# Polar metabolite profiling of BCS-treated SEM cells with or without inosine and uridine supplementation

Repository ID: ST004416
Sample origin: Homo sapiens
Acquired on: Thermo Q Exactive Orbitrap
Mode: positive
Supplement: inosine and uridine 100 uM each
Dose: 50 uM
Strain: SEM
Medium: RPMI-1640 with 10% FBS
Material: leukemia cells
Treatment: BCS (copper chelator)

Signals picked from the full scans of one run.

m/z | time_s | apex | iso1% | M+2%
651.471 | 44 | 4.8e4 | - | -
239.164 | 44 | 4.1e4 | - | -
277.179 | 45 | 5.3e4 | - | -
172.097 | 45 | 4.7e4 | - | -
304.899 | 45 | 4.6e4 | - | -
123.117 | 45 | 4.5e4 | - | -
127.050 | 45 | 4.2e4 | - | -
71.939 | 46 | 7.6e5 | - | -
114.055 | 46 | 5.2e4 | - | -
648.517 | 48 | 6.6e4 | - | -
251.000 | 48 | 6.5e4 | - | -
172.116 | 48 | 5.4e4 | - | -
184.073 | 49 | 5.7e4 | - | -
254.121 | 49 | 5.3e4 | - | -
171.102 | 49 | 4.8e4 | - | -
701.407 | 49 | 4.2e4 | - | -
434.311 | 50 | 6.5e4 | - | -
179.107 | 50 | 4.4e4 | - | -
619.525 | 51 | 7.4e4 | - | -
844.434 | 51 | 7.0e4 | - | -
188.176 | 51 | 4.1e4 | - | -
98.071 | 54 | 2.2e5 | - | -
103.086 | 54 | 1.8e5 | - | -
648.404 | 54 | 5.1e4 | - | -
772.618 | 54 | 4.5e4 | - | -
71.939 | 55 | 8.1e5 | - | -
85.076 | 55 | 6.4e5 | - | -
115.075 | 55 | 6.7e4 | - | -
398.178 | 55 | 5.3e4 | - | -
227.200 | 55 | 4.0e4 | - | -
88.021 | 56 | 4.6e4 | - | -
142.086 | 57 | 7.6e4 | - | -
165.018 | 57 | 6.0e4 | - | -
212.172 | 57 | 5.3e4 | - | -
125.096 | 57 | 4.9e4 | - | -
253.179 | 57 | 4.5e4 | - | -
752.404 | 58 | 5.6e4 | - | -
666.464 | 58 | 5.2e4 | - | -
368.263 | 60 | 7.9e4 | - | -
144.138 | 60 | 5.6e4 | - | -
211.133 | 60 | 5.3e4 | - | -
285.205 | 60 | 5.2e4 | - | -
445.335 | 60 | 4.7e4 | - | -
343.154 | 60 | 4.4e4 | - | -
370.279 | 60 | 4.3e4 | - | -
140.034 | 60 | 4.1e4 | - | -
445.177 | 61 | 6.5e4 | - | -
136.076 | 61 | 5.2e4 | - | -
600.468 | 61 | 4.2e4 | - | -
169.122 | 61 | 4.1e4 | - | -
658.509 | 61 | 4.0e4 | - | -
215.183 | 62 | 6.4e4 | - | -
377.325 | 62 | 5.3e4 | - | -
71.085 | 62 | 5.2e4 | - | -
279.251 | 62 | 4.6e4 | - | -
682.421 | 63 | 5.7e4 | - | -
172.169 | 63 | 5.6e4 | - | -
354.248 | 63 | 5.1e4 | - | -
81.070 | 63 | 4.7e4 | - | -
302.244 | 63 | 4.5e4 | - | -
133.086 | 63 | 4.3e4 | - | -
253.216 | 64 | 6.8e4 | - | -
751.408 | 64 | 6.1e4 | - | -
272.098 | 64 | 4.9e4 | - | -
194.162 | 64 | 4.6e4 | - | -
386.326 | 64 | 4.5e4 | - | -
235.169 | 64 | 4.4e4 | - | -
329.153 | 64 | 4.3e4 | - | -
170.081 | 64 | 4.3e4 | - | -
158.081 | 64 | 4.1e4 | - | -
71.939 | 66 | 8.1e5 | - | -
271.226 | 66 | 7.6e4 | - | -
216.159 | 66 | 6.9e4 | - | -
184.133 | 66 | 6.3e4 | - | -
392.313 | 66 | 5.6e4 | - | -
141.091 | 66 | 5.6e4 | - | -
247.226 | 66 | 5.2e4 | - | -
416.263 | 66 | 4.9e4 | - | -
338.157 | 66 | 4.4e4 | - | -
269.211 | 67 | 7.9e4 | - | -
244.154 | 67 | 7.0e4 | - | -
796.539 | 67 | 6.1e4 | - | -
260.185 | 67 | 6.0e4 | - | -
326.305 | 67 | 5.4e4 | - | -
223.096 | 67 | 5.2e4 | - | -
648.404 | 67 | 5.2e4 | - | -
173.201 | 67 | 4.8e4 | - | -
354.227 | 67 | 4.6e4 | - | -
177.127 | 67 | 4.3e4 | - | -
194.154 | 67 | 4.3e4 | - | -
224.164 | 68 | 5.3e4 | - | -
273.253 | 68 | 4.8e4 | - | -
257.222 | 68 | 4.4e4 | - | -
156.102 | 69 | 9.0e4 | - | -
440.942 | 69 | 7.5e4 | - | -
293.195 | 69 | 6.3e4 | - | -
114.055 | 69 | 5.4e4 | - | -
171.102 | 69 | 4.5e4 | - | -
535.177 | 69 | 4.3e4 | - | -
71.939 | 70 | 7.9e5 | - | -
200.128 | 70 | 7.5e4 | - | -
648.506 | 70 | 5.4e4 | - | -
270.115 | 70 | 4.4e4 | - | -
415.211 | 70 | 4.4e4 | - | -
200.201 | 70 | 4.4e4 | - | -
476.306 | 72 | 1.0e5 | - | -
151.112 | 72 | 6.1e4 | - | -
278.247 | 73 | 2.1e5 | - | -
565.566 | 73 | 7.1e4 | - | -
240.152 | 73 | 6.5e4 | - | -
196.126 | 73 | 4.9e4 | - | -
245.138 | 73 | 4.9e4 | - | -
312.126 | 74 | 7.9e4 | - | -
237.169 | 74 | 7.3e4 | - | -
520.333 | 74 | 6.9e4 | - | -
343.187 | 74 | 6.3e4 | - | -
117.102 | 74 | 6.0e4 | - | -
439.381 | 74 | 4.9e4 | - | -
147.117 | 74 | 4.2e4 | - | -
388.253 | 75 | 1.5e5 | - | -
71.086 | 75 | 4.5e4 | - | -
432.280 | 77 | 1.3e5 | - | -
130.086 | 77 | 6.8e4 | - | -
258.170 | 77 | 5.5e4 | - | -
214.144 | 77 | 4.3e4 | - | -
344.227 | 78 | 1.3e5 | - | -
140.082 | 78 | 1.1e5 | - | -
137.082 | 78 | 7.4e4 | - | -
101.060 | 78 | 6.5e4 | - | -
138.066 | 78 | 6.4e4 | - | -
229.143 | 78 | 4.3e4 | - | -
448.363 | 79 | 5.3e4 | - | -
193.122 | 79 | 5.1e4 | - | -
416.263 | 79 | 4.2e4 | - | -
85.076 | 80 | 7.9e5 | - | -
294.227 | 80 | 6.0e4 | - | -
172.097 | 80 | 5.2e4 | - | -
167.081 | 80 | 4.3e4 | - | -
225.148 | 80 | 4.2e4 | - | -
374.362 | 80 | 4.1e4 | - | -
197.117 | 81 | 4.7e4 | - | -
283.175 | 83 | 1.1e5 | - | -
468.389 | 84 | 7.6e4 | - | -
127.050 | 84 | 5.1e4 | - | -
285.206 | 84 | 5.0e4 | - | -
164.067 | 84 | 5.0e4 | - | -
182.118 | 84 | 4.6e4 | - | -
198.112 | 85 | 4.9e4 | - | -
254.084 | 86 | 7.2e4 | - | -
186.112 | 86 | 4.9e4 | - | -
169.122 | 86 | 4.5e4 | - | -
256.175 | 87 | 9.6e4 | - | -
228.159 | 87 | 6.0e4 | - | -
169.033 | 87 | 4.9e4 | - | -
252.158 | 87 | 4.4e4 | - | -
424.363 | 89 | 9.4e4 | - | -
272.185 | 89 | 6.5e4 | - | -
211.096 | 89 | 5.2e4 | - | -
98.071 | 90 | 4.1e5 | - | -
280.100 | 90 | 1.0e5 | - | -
99.055 | 90 | 6.4e4 | - | -
150.112 | 91 | 6.3e4 | - | -
437.373 | 91 | 4.8e4 | - | -
708.484 | 92 | 1.3e5 | 40 | -
658.508 | 92 | 6.7e4 | - | -
212.201 | 92 | 6.3e4 | - | -
702.535 | 92 | 5.8e4 | - | -
114.055 | 92 | 5.5e4 | - | -
483.408 | 92 | 5.1e4 | - | -
154.086 | 92 | 5.0e4 | - | -
278.211 | 92 | 5.0e4 | - | -
284.082 | 92 | 4.4e4 | - | -
403.232 | 93 | 5.5e4 | - | -
343.154 | 93 | 5.1e4 | - | -
243.206 | 93 | 4.6e4 | - | -
103.087 | 95 | 2.9e5 | - | -
71.938 | 95 | 2.2e5 | - | -
119.081 | 95 | 1.6e5 | - | -
110.071 | 95 | 1.0e5 | - | -
81.045 | 95 | 1.0e5 | - | -
328.295 | 95 | 1.0e5 | - | -
122.071 | 95 | 8.8e4 | - | -
89.060 | 95 | 5.5e4 | - | -
370.279 | 95 | 5.1e4 | - | -
170.081 | 95 | 4.9e4 | - | -
235.169 | 95 | 4.6e4 | - | -
215.183 | 95 | 4.3e4 | - | -
328.175 | 95 | 4.2e4 | - | -
336.310 | 96 | 6.7e4 | - | -
139.075 | 96 | 5.5e4 | - | -
288.253 | 96 | 4.5e4 | - | -
164.067 | 96 | 4.3e4 | - | -
71.939 | 97 | 7.2e5 | - | -
319.284 | 97 | 5.5e4 | - | -
439.381 | 97 | 4.0e4 | - | -
88.112 | 98 | 8.9e4 | - | -
112.076 | 98 | 7.2e4 | - | -
191.164 | 98 | 7.1e4 | - | -
593.598 | 98 | 4.4e4 | - | -
138.055 | 99 | 6.8e4 | - | -
489.361 | 99 | 6.3e4 | - | -
253.216 | 99 | 5.0e4 | - | -
113.071 | 99 | 4.3e4 | - | -
312.253 | 99 | 4.1e4 | - | -
193.143 | 101 | 7.3e4 | - | -
160.097 | 101 | 5.0e4 | - | -
213.168 | 102 | 4.5e4 | - | -
445.177 | 103 | 7.4e4 | - | -
484.254 | 103 | 7.0e4 | - | -
131.162 | 104 | 1.4e5 | - | -
838.555 | 107 | 6.5e5 | - | -
385.273 | 107 | 3.4e5 | - | -
884.543 | 107 | 2.3e5 | - | -
837.545 | 108 | 3.4e5 | - | -
625.518 | 109 | 5.7e5 | - | -
577.518 | 109 | 2.9e5 | - | -
795.054 | 109 | 2.5e5 | - | -
889.575 | 109 | 2.3e5 | - | -
902.570 | 110 | 8.4e5 | - | -
846.575 | 110 | 5.6e5 | 71 | -
824.564 | 110 | 5.3e5 | 97 | -
812.543 | 110 | 4.8e5 | - | -
612.735 | 110 | 4.8e5 | - | -
802.550 | 110 | 4.3e5 | - | -
868.589 | 110 | 4.3e5 | 120 | -
560.035 | 110 | 4.1e5 | - | -
767.023 | 110 | 4.0e5 | - | -
691.311 | 110 | 3.6e5 | - | -
902.392 | 110 | 3.4e5 | - | -
813.540 | 111 | 5.4e5 | - | -
833.063 | 111 | 5.2e5 | - | -
676.301 | 111 | 4.7e5 | - | -
810.551 | 111 | 4.7e5 | - | -
816.565 | 111 | 4.6e5 | 95 | -
891.104 | 111 | 3.9e5 | - | -
926.630 | 111 | 3.3e5 | - | -
633.077 | 112 | 7.1e5 | - | -
827.550 | 112 | 6.4e5 | 75 | -
645.427 | 112 | 6.1e5 | - | -
769.509 | 112 | 5.6e5 | - | -
877.089 | 112 | 5.6e5 | - | -
676.942 | 112 | 5.5e5 | - | -
661.759 | 112 | 5.3e5 | 135 | -
754.534 | 112 | 5.3e5 | - | -
747.998 | 112 | 5.0e5 | - | -
920.611 | 112 | 4.9e5 | 70 | -
853.093 | 112 | 4.8e5 | - | -
805.533 | 112 | 4.7e5 | - | -
703.470 | 112 | 3.6e5 | - | -
843.545 | 113 | 8.4e5 | 100 | -
836.545 | 113 | 7.9e5 | - | -
882.602 | 113 | 7.1e5 | 58 | -
814.554 | 113 | 6.3e5 | - | -
515.006 | 113 | 5.6e5 | - | -
597.726 | 113 | 5.0e5 | 114 | -
692.435 | 113 | 5.0e5 | - | -
549.689 | 113 | 4.7e5 | 99 | -
740.523 | 113 | 4.5e5 | - | -
728.465 | 113 | 4.5e5 | - | -
792.024 | 113 | 4.5e5 | - | -
716.557 | 115 | 8.2e5 | 52 | -
917.582 | 115 | 8.2e5 | 95 | -
802.000 | 115 | 7.8e5 | 75 | -
815.514 | 115 | 7.7e5 | 79 | -
565.374 | 115 | 7.6e5 | - | -
661.924 | 115 | 7.4e5 | - | -
583.051 | 115 | 7.3e5 | - | -
743.497 | 115 | 7.1e5 | - | -
639.410 | 115 | 6.9e5 | 95 | -
564.364 | 115 | 6.5e5 | - | -
798.597 | 115 | 6.4e5 | - | -
484.312 | 115 | 6.2e5 | - | -
578.382 | 115 | 6.1e5 | - | -
939.595 | 115 | 5.5e5 | 102 | -
840.570 | 115 | 5.5e5 | - | -
604.062 | 115 | 4.9e5 | - | -
888.073 | 115 | 4.7e5 | 155 | -
568.376 | 115 | 4.6e5 | 145 | -
601.401 | 115 | 4.4e5 | - | -
629.548 | 115 | 4.2e5 | - | -
783.523 | 115 | 4.1e5 | 105 | -
919.602 | 116 | 7.6e5 | - | -
667.442 | 116 | 7.6e5 | 78 | -
776.580 | 116 | 7.1e5 | - | -
84.284 | 116 | 6.4e5 | - | -
804.555 | 116 | 5.5e5 | - | -
125.000 | 116 | 5.1e5 | - | -
818.607 | 116 | 4.7e5 | - | -
859.540 | 116 | 4.0e5 | - | -
748.523 | 116 | 3.7e5 | - | -
880.586 | 116 | 3.5e5 | - | -
796.582 | 117 | 8.5e5 | 45 | -
299.161 | 117 | 7.9e5 | - | -
730.457 | 117 | 7.9e5 | - | -
690.460 | 117 | 7.7e5 | - | -
81.394 | 117 | 7.3e5 | - | -
856.582 | 117 | 7.1e5 | - | -
702.564 | 117 | 6.7e5 | - | -
774.482 | 117 | 6.6e5 | - | -
818.509 | 117 | 6.4e5 | - | -
823.510 | 117 | 6.2e5 | 100 | -
617.396 | 117 | 6.0e5 | - | -
515.341 | 117 | 5.8e5 | - | -
90.066 | 117 | 5.8e5 | - | -
470.332 | 117 | 5.7e5 | - | -
457.303 | 117 | 4.8e5 | - | -
89.842 | 117 | 4.6e5 | - | -
838.028 | 117 | 4.4e5 | - | -
747.496 | 117 | 4.4e5 | - | -
762.524 | 118 | 8.1e5 | - | -
625.394 | 118 | 7.7e5 | 90 | -
801.498 | 118 | 7.7e5 | 76 | -
87.511 | 118 | 7.3e5 | - | -
462.298 | 118 | 6.5e5 | - | -
846.537 | 118 | 6.1e5 | - | -
761.515 | 118 | 6.0e5 | - | -
605.549 | 118 | 5.5e5 | - | -
822.634 | 118 | 5.3e5 | - | -
878.605 | 118 | 5.0e5 | - | -
642.404 | 118 | 4.9e5 | - | -
514.358 | 118 | 4.5e5 | - | -
720.551 | 118 | 4.5e5 | - | -
545.026 | 119 | 8.5e5 | - | -
794.565 | 119 | 7.9e5 | - | -
822.537 | 119 | 7.8e5 | - | -
773.622 | 119 | 7.8e5 | - | -
820.619 | 119 | 7.8e5 | - | -
647.909 | 119 | 7.7e5 | - | -
686.430 | 119 | 7.3e5 | - | -
865.557 | 119 | 6.3e5 | - | -
778.570 | 119 | 5.7e5 | - | -
612.400 | 119 | 5.4e5 | - | -
538.519 | 119 | 5.3e5 | - | -
771.568 | 119 | 4.7e5 | - | -
848.511 | 120 | 8.5e5 | 91 | -
800.613 | 120 | 8.3e5 | - | -
805.489 | 120 | 7.6e5 | - | -
601.038 | 120 | 7.4e5 | - | -
771.606 | 120 | 7.3e5 | - | -
675.541 | 120 | 6.3e5 | - | -
78.174 | 120 | 6.0e5 | - | -
115.075 | 120 | 5.7e5 | - | -
574.710 | 120 | 4.9e5 | - | -
860.615 | 120 | 4.9e5 | - | -
780.587 | 121 | 5.5e5 | - | -
840.641 | 121 | 5.3e5 | - | -
441.126 | 123 | 8.5e5 | - | -
445.288 | 123 | 5.8e5 | - | -
692.556 | 123 | 5.3e5 | - | -
614.445 | 123 | 5.2e5 | - | -
289.237 | 123 | 4.0e5 | - | -
475.087 | 124 | 5.6e5 | - | -
556.870 | 124 | 5.0e5 | - | -
699.471 | 124 | 4.8e5 | - | -
84.507 | 124 | 4.7e5 | - | -
87.735 | 124 | 4.3e5 | - | -
77.157 | 124 | 4.3e5 | - | -
370.279 | 125 | 7.6e5 | - | -
522.355 | 125 | 7.4e5 | - | -
658.472 | 125 | 7.1e5 | - | -
956.561 | 125 | 5.9e5 | - | -
72.265 | 125 | 5.5e5 | - | -
74.711 | 125 | 4.9e5 | - | -
708.542 | 125 | 4.6e5 | - | -
586.696 | 126 | 7.5e5 | - | -
254.211 | 126 | 6.1e5 | - | -
277.200 | 126 | 5.0e5 | - | -
828.516 | 127 | 8.1e5 | - | -
454.283 | 127 | 6.5e5 | - | -
272.222 | 127 | 4.9e5 | - | -
625.895 | 127 | 4.0e5 | - | -
496.805 | 128 | 7.8e5 | - | -
452.277 | 128 | 5.1e5 | - | -
335.222 | 130 | 6.9e5 | - | -
348.722 | 130 | 5.4e5 | - | -
367.268 | 130 | 4.6e5 | - | -
357.087 | 130 | 3.8e5 | - | -
572.356 | 131 | 6.8e5 | - | -
378.236 | 131 | 6.2e5 | - | -
502.041 | 131 | 5.7e5 | - | -
72.041 | 131 | 5.2e5 | - | -
163.148 | 131 | 5.2e5 | - | -
466.288 | 131 | 4.7e5 | - | -
269.174 | 131 | 4.7e5 | - | -
332.149 | 131 | 4.5e5 | - | -
76.933 | 131 | 4.5e5 | - | -
225.148 | 131 | 3.9e5 | - | -
309.126 | 131 | 3.5e5 | - | -
302.243 | 132 | 7.3e5 | - | -
315.122 | 132 | 6.0e5 | - | -
227.164 | 132 | 4.9e5 | - | -
225.196 | 132 | 4.9e5 | - | -
497.343 | 132 | 4.4e5 | - | -
651.899 | 133 | 8.3e5 | - | -
239.128 | 133 | 5.9e5 | - | -
181.159 | 133 | 5.0e5 | - | -
460.203 | 133 | 4.8e5 | - | -
528.663 | 133 | 4.6e5 | - | -
295.211 | 134 | 8.5e5 | - | -
184.170 | 134 | 5.6e5 | - | -
